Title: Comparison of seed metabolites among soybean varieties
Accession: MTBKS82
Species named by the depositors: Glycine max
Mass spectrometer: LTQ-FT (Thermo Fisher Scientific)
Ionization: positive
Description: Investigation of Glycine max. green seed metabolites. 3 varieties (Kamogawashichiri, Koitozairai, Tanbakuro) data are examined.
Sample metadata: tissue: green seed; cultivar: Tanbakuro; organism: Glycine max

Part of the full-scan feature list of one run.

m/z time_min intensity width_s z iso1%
810.396 19.88 1.5e3 52 2 83
405.197 19.88 7.8e2 44 - -
379.039 19.93 2.9e3 207 - -
611.136 19.93 2.7e3 8 - -
376.019 19.93 1.8e3 41 - -
611.110 19.93 1.8e3 8 - -
434.196 19.93 1.1e3 24 - -
567.136 19.97 4.0e3 14 1 38
811.920 19.97 2.2e3 34 - -
584.161 19.97 2.1e3 19 - -
1102.537 19.97 9.5e2 45 - -
252.087 20.02 3.7e3 13 - -
469.354 20.02 2.3e3 111 1 25
810.873 20.02 2.0e3 93 - -
1141.660 20.02 1.7e3 27 - -
609.267 20.02 1.7e3 47 1 54
611.287 20.02 1.2e3 32 - -
380.022 20.02 1.0e3 45 - -
1146.755 20.02 9.6e2 27 - -
1140.619 20.02 7.4e2 30 - -
552.265 20.06 2.9e3 11 - -
1119.694 20.06 1.7e3 91 - -
236.185 20.06 9.1e2 16 - -
1118.859 20.06 7.1e2 21 - -
478.222 20.11 3.5e3 16 - -
1139.701 20.11 1.1e3 66 - -
1119.641 20.11 1.1e3 29 - -
810.349 20.11 1.0e3 172 - -
1123.707 20.15 1.2e3 52 - -
540.949 20.20 1.6e3 26 3 69
625.291 20.24 8.0e2 34 - -
579.174 20.28 5.0e3 12 - -
580.177 20.28 3.6e3 17 - -
537.124 20.28 2.0e3 20 - -
579.196 20.28 1.3e3 10 - -
289.572 20.28 1.2e3 9 - -
609.320 20.28 9.1e2 49 - -
580.144 20.32 3.8e3 12 - -
377.041 20.36 1.9e3 78 - -
236.184 20.36 1.7e3 105 - -
391.287 20.36 1.4e3 35 - -
266.234 20.36 8.6e2 12 - -
610.300 20.36 7.3e2 108 - -
614.146 20.40 2.3e3 15 1 47
597.121 20.40 2.3e3 15 - -
597.162 20.40 2.1e3 13 1 47
597.097 20.40 1.4e3 13 - -
1124.652 20.40 8.6e2 33 - -
378.055 20.40 7.4e2 17 - -
376.048 20.44 1.5e3 194 - -
304.641 20.44 1.3e3 43 - -
1146.759 20.44 9.5e2 16 - -
249.206 20.48 1.7e3 21 - -
657.238 20.53 4.9e3 8 - -
275.091 20.53 1.4e3 13 - -
1101.577 20.53 1.2e3 66 - -
1104.708 20.53 1.1e3 66 - -
1120.696 20.53 9.0e2 16 - -
198.185 20.62 1.3e3 96 - -
1102.789 20.62 1.3e3 138 - -
1101.644 20.62 9.6e2 36 - -
391.086 20.62 7.5e2 16 - -
567.148 20.66 1.9e3 11 - -
567.158 20.66 1.9e3 13 - -
1102.752 20.66 1.7e3 249 - -
567.113 20.66 1.6e3 13 - -
584.138 20.66 1.4e3 13 - -
1119.779 20.66 1.2e3 77 - -
405.203 20.71 8.0e2 36 - -
188.017 20.71 8.0e2 30 - -
308.116 20.75 3.0e3 10 - -
376.019 20.75 1.8e3 29 - -
380.038 20.75 1.6e3 151 - -
625.291 20.75 9.2e2 21 - -
232.550 20.79 1.6e3 10 - -
232.548 20.79 1.5e3 18 - -
610.259 20.79 1.2e3 178 - -
540.956 20.79 1.0e3 25 - -
379.045 20.79 7.8e2 10 - -
551.352 20.83 2.1e3 23 - -
380.022 20.87 1.1e3 132 - -
810.963 20.92 1.3e3 44 - -
537.135 20.92 1.2e3 15 - -
382.029 20.92 1.1e3 25 - -
1139.614 20.92 1.0e3 18 - -
188.018 20.92 9.3e2 20 - -
630.167 20.96 4.4e3 13 - -
614.172 20.96 3.5e3 10 - -
540.612 20.96 3.5e3 13 - -
304.634 20.96 1.4e3 88 - -
117.589 20.96 1.0e3 31 - -
1102.578 20.96 8.8e2 53 - -
377.045 20.96 7.1e2 31 - -
1124.712 21.01 8.7e2 18 - -
811.374 21.04 1.1e3 36 - -
609.242 21.04 1.1e3 44 - -
1124.735 21.04 7.6e2 20 - -
236.185 21.09 1.5e3 38 - -
405.197 21.09 9.2e2 22 - -
503.213 21.13 1.7e3 10 - -
381.036 21.13 1.4e3 17 - -
380.026 21.16 8.8e2 43 - -
251.548 21.19 5.0e3 10 - -
251.547 21.19 3.5e3 10 - -
503.063 21.19 2.9e3 12 - -
520.150 21.19 2.9e3 10 - -
503.054 21.19 2.5e3 14 - -
167.705 21.19 2.2e3 10 - -
167.708 21.19 1.9e3 8 - -
503.173 21.19 1.4e3 16 - -
167.701 21.19 1.3e3 15 - -
266.227 21.19 1.1e3 36 - -
376.053 21.19 9.9e2 52 - -
502.608 21.23 4.3e3 8 - -
167.707 21.23 4.1e3 8 - -
251.551 21.23 4.0e3 8 - -
167.703 21.23 3.4e3 12 - -
167.702 21.23 3.2e3 10 - -
1022.259 21.23 2.9e3 8 - -
252.059 21.23 2.4e3 12 - -
1494.596 21.23 2.1e3 60 - -
1118.627 21.23 1.4e3 26 1 68
198.185 21.23 1.3e3 18 - -
502.622 21.23 1.0e3 12 - -
609.320 21.23 9.6e2 46 - -
251.565 21.26 4.9e3 10 - -
251.549 21.26 3.7e3 10 - -
503.165 21.26 1.9e3 12 - -
1061.971 21.26 1.8e3 16 - -
503.046 21.26 1.7e3 14 - -
1102.536 21.26 1.3e3 16 - -
266.560 21.29 4.4e3 10 - -
437.145 21.29 3.9e3 8 - -
534.152 21.29 3.2e3 10 - -
266.233 21.32 1.6e3 19 - -
1123.706 21.35 1.6e3 69 - -
376.019 21.39 1.8e3 12 - -
503.189 21.48 2.9e3 14 - -
811.918 21.48 2.4e3 14 - -
609.217 21.48 2.0e3 10 - -
609.266 21.48 1.6e3 82 - -
1102.789 21.48 1.4e3 101 - -
1102.579 21.48 1.2e3 12 - -
611.289 21.48 1.1e3 30 - -
551.352 21.52 2.3e3 32 2 46
609.229 21.52 1.4e3 82 - -
391.286 21.52 1.2e3 18 - -
538.229 21.56 2.9e3 12 - -
810.461 21.60 2.0e3 101 - -
376.018 21.60 1.7e3 25 - -
1104.709 21.60 1.1e3 45 - -
433.120 21.63 4.7e3 7 - -
450.217 21.63 4.1e3 11 - -
1102.618 21.63 1.2e3 88 - -
304.637 21.63 1.1e3 80 - -
304.642 21.63 1.0e3 17 - -
1139.700 21.63 9.1e2 42 - -
540.613 21.71 2.2e3 17 - -
236.188 21.71 7.4e2 14 - -
810.962 21.76 1.6e3 88 - -
810.894 21.76 1.4e3 76 - -
811.376 21.76 1.1e3 59 - -
291.098 21.80 2.0e3 11 - -
266.235 21.80 8.5e2 17 - -
1118.772 21.85 2.4e3 21 - -
811.919 21.85 2.4e3 25 - -
378.016 21.85 2.1e3 30 - -
1118.550 21.85 1.1e3 63 - -
378.050 21.85 9.8e2 59 - -
1118.813 21.89 2.1e3 71 - -
810.873 21.89 2.0e3 82 - -
1494.589 21.89 1.4e3 45 - -
1121.735 21.89 1.1e3 21 - -
1140.618 21.89 9.2e2 54 - -
1119.603 21.89 8.7e2 21 - -
460.197 21.93 1.4e3 21 - -
541.282 21.93 1.3e3 45 - -
610.233 21.93 1.0e3 29 - -
405.448 21.93 9.0e2 35 - -
189.015 21.93 8.9e2 25 - -
1139.563 21.93 7.7e2 46 - -
810.484 21.93 7.7e2 29 - -
236.179 21.93 7.3e2 32 - -
1124.739 21.93 7.2e2 35 - -
460.220 21.97 1.4e3 18 - -
608.274 21.97 1.2e3 44 - -
810.392 21.97 1.2e3 13 - -
1120.693 21.97 7.7e2 18 - -
391.290 22.02 1.2e3 26 - -
254.066 22.02 1.0e3 11 - -
198.185 22.06 1.3e3 37 - -
376.019 22.11 2.0e3 21 - -
540.949 22.11 1.6e3 16 - -
188.016 22.11 9.8e2 72 - -
405.454 22.19 7.9e2 11 - -
625.291 22.24 8.5e2 35 - -
304.634 22.29 1.5e3 96 - -
551.853 22.29 1.4e3 32 - -
810.394 22.29 1.4e3 27 1 45
1137.535 22.33 5.0e3 8 - -
626.173 22.33 3.2e3 14 - -
376.019 22.33 2.4e3 71 - -
378.016 22.33 2.2e3 40 - -
610.259 22.33 1.5e3 56 - -
810.349 22.33 1.2e3 75 - -
1118.689 22.38 3.4e3 101 - -
1123.707 22.38 1.8e3 27 1 69
1139.616 22.38 1.5e3 50 - -
609.120 22.38 1.2e3 11 - -
811.444 22.38 8.3e2 82 - -
379.045 22.38 8.1e2 48 - -
778.939 22.42 4.3e3 21 - -
779.339 22.42 3.6e3 26 - -
973.673 22.42 2.8e3 24 2 102
381.036 22.42 1.8e3 38 - -
1311.623 22.42 1.7e3 11 - -
1119.783 22.42 1.4e3 41 - -
405.203 22.42 9.3e2 53 - -
378.063 22.42 8.2e2 30 - -
555.208 22.46 4.8e3 13 - -
469.354 22.46 2.8e3 87 - -
973.424 22.46 2.3e3 13 - -
779.745 22.46 1.3e3 16 - -
235.187 22.46 7.4e2 29 - -
624.229 22.51 3.3e3 13 - -
779.540 22.51 2.9e3 16 - -
1123.581 22.51 2.2e3 16 - -
609.268 22.51 1.7e3 27 - -
1132.741 22.51 1.1e3 67 - -
376.053 22.51 9.9e2 80 - -
1125.681 22.51 9.9e2 32 - -
378.049 22.55 9.7e2 24 - -
535.108 22.60 3.2e3 11 - -
810.326 22.60 1.7e3 58 - -
378.029 22.60 1.4e3 113 - -
609.242 22.60 1.3e3 96 - -
609.255 22.64 3.5e3 96 - -
810.440 22.64 2.1e3 161 - -
1141.661 22.64 2.0e3 32 - -
1119.557 22.64 1.9e3 13 - -
626.280 22.64 1.3e3 86 - -
188.018 22.64 7.7e2 61 - -
579.136 22.69 3.5e3 16 1 53
1119.693 22.73 2.1e3 15 1 89
1119.818 22.73 1.7e3 41 - -
657.166 22.77 5.0e3 12 - -
621.145 22.77 4.1e3 12 - -
639.174 22.77 4.0e3 12 - -
378.039 22.77 3.2e3 39 - -
540.947 22.77 2.4e3 103 - -
1118.637 22.77 2.4e3 20 1 58
1118.776 22.77 2.3e3 16 - -
810.896 22.77 1.8e3 47 - -
249.206 22.77 1.7e3 79 - -
609.227 22.77 1.7e3 22 - -
391.287 22.77 1.6e3 30 - -
656.124 22.77 1.5e3 12 - -
639.115 22.77 1.5e3 12 - -
433.113 22.77 1.2e3 14 - -
380.013 22.77 1.2e3 23 - -
1075.229 22.81 4.8e3 9 - -
775.968 22.81 4.4e3 14 3 98
776.166 22.81 3.7e3 18 - -
415.087 22.81 3.7e3 21 - -
776.102 22.81 3.6e3 16 - -
656.153 22.81 2.9e3 19 - -
639.128 22.81 2.9e3 12 - -
969.715 22.81 2.3e3 9 - -
970.114 22.81 2.3e3 14 - -
969.987 22.81 2.2e3 12 - -
639.100 22.81 2.1e3 12 - -
376.032 22.81 1.8e3 231 - -
657.198 22.81 1.4e3 14 - -
380.024 22.81 1.3e3 26 - -
775.700 22.84 4.7e3 14 - -
656.202 22.84 1.8e3 14 - -
377.041 22.84 1.8e3 66 - -
775.784 22.88 3.3e3 16 - -
775.857 22.88 2.7e3 16 3 146
776.080 22.88 2.5e3 19 - -
776.501 22.88 2.3e3 9 - -
776.567 22.88 2.0e3 18 - -
969.739 22.88 1.7e3 16 - -
810.875 22.88 1.6e3 11 - -
969.547 22.88 1.5e3 14 - -
969.799 22.88 1.4e3 9 - -
775.765 22.92 3.5e3 19 - -
811.921 22.92 2.8e3 21 - -
198.185 22.92 1.6e3 25 - -
378.016 22.96 2.2e3 47 - -
970.138 23.00 1.3e3 11 - -
519.161 23.03 4.3e3 12 - -
259.560 23.03 4.2e3 12 - -
1037.114 23.03 4.1e3 8 - -
519.056 23.03 4.0e3 10 - -
259.545 23.03 3.7e3 10 - -
511.204 23.03 3.5e3 9 - -
259.564 23.03 3.2e3 8 - -
259.547 23.03 3.0e3 12 - -
519.168 23.03 2.8e3 10 - -
609.120 23.03 2.0e3 12 - -
627.156 23.03 1.7e3 8 - -
626.187 23.03 1.5e3 12 - -
259.562 23.07 3.9e3 10 - -
536.140 23.07 3.8e3 12 - -
224.186 23.07 2.0e3 29 - -
1101.577 23.07 1.5e3 47 1 66
1494.590 23.10 2.6e3 81 - -
266.233 23.10 2.5e3 90 - -
519.196 23.10 1.8e3 8 - -
380.027 23.10 1.1e3 27 - -
236.184 23.13 2.4e3 105 - -
462.227 23.20 3.9e3 25 - -
379.039 23.20 3.3e3 170 1 39
469.354 23.20 2.4e3 38 - -
403.087 23.29 4.8e3 11 - -
596.168 23.29 4.5e3 14 - -
561.125 23.29 3.8e3 14 - -
596.137 23.29 2.4e3 11 - -
579.112 23.29 2.0e3 14 - -
521.149 23.34 4.7e3 14 - -
1102.537 23.34 1.3e3 44 - -
579.102 23.34 1.2e3 14 - -
798.581 23.34 1.1e3 14 - -
624.823 23.38 3.1e3 11 - -
799.158 23.38 2.3e3 31 - -
1118.854 23.38 1.5e3 28 - -
304.638 23.38 1.3e3 42 - -
997.947 23.43 4.9e3 16 - -
997.696 23.43 3.7e3 26 - -
376.054 23.43 1.4e3 66 - -
776.385 23.43 8.3e2 16 - -
626.172 23.48 5.0e3 24 - -
998.447 23.48 2.6e3 29 - -
1119.692 23.48 1.9e3 30 - -
798.516 23.48 1.1e3 10 - -
1119.633 23.48 9.1e2 21 - -
798.156 23.52 2.4e3 13 - -
609.242 23.52 1.7e3 30 - -
1104.709 23.52 1.4e3 36 - -
188.017 23.52 7.5e2 10 - -
1120.730 23.56 3.7e3 49 - -
461.202 23.56 3.2e3 15 - -
376.019 23.56 2.5e3 34 - -
1140.657 23.60 4.8e3 23 1 29
556.148 23.60 4.7e3 10 - -
609.295 23.60 3.4e3 43 - -
1118.776 23.60 2.3e3 44 1 73
380.038 23.60 1.4e3 84 - -
379.029 23.60 1.1e3 28 - -
1139.614 23.60 9.9e2 37 - -
521.111 23.64 3.3e3 16 - -
378.016 23.64 2.1e3 39 - -
1101.578 23.64 1.3e3 28 - -
1353.635 23.68 4.4e3 18 1 102
381.036 23.68 2.0e3 86 - -
810.850 23.68 1.3e3 73 - -
623.315 23.73 4.4e3 8 2 89
391.284 23.73 2.6e3 75 - -
380.022 23.73 1.2e3 58 - -
1247.495 23.73 9.4e2 16 - -
623.327 23.77 3.4e3 11 2 81
1247.551 23.77 2.6e3 11 - -
1246.707 23.77 2.5e3 11 - -
551.854 23.77 1.1e3 21 - -
1334.611 23.82 2.9e3 11 - -
831.366 23.86 4.0e3 10 - -
236.186 23.86 8.5e2 21 - -
784.352 23.91 2.8e3 29 - -
810.396 23.91 1.8e3 29 - -
1101.613 23.91 1.7e3 167 1 87
236.180 23.91 7.2e2 39 - -
785.154 23.95 5.0e3 29 - -
772.947 23.95 3.4e3 22 - -
945.447 23.95 2.0e3 13 - -
943.465 23.95 1.9e3 10 - -
1101.533 23.95 1.6e3 105 - -
1338.141 23.99 4.7e3 11 - -
773.949 23.99 4.2e3 19 - -
980.439 23.99 3.8e3 32 2 125
980.189 23.99 3.5e3 13 2 188
966.249 24.04 1.4e3 21 - -
784.508 24.04 1.3e3 19 - -
810.896 24.04 1.3e3 86 - -
773.107 24.04 1.1e3 24 - -
785.355 24.08 2.7e3 30 - -
376.019 24.08 2.1e3 42 - -
266.234 24.08 1.5e3 29 - -
966.471 24.08 1.2e3 39 - -
1101.550 24.13 4.3e3 8 - -
829.351 24.13 3.9e3 19 - -
1336.629 24.13 2.1e3 30 - -
1250.629 24.17 2.0e3 29 - -
1119.779 24.17 1.3e3 39 - -
773.507 24.17 1.2e3 53 - -
966.499 24.17 1.0e3 18 - -
666.268 24.22 2.7e3 11 - -
773.373 24.22 1.4e3 18 - -
666.833 24.22 1.2e3 10 - -
380.026 24.22 8.0e2 18 - -
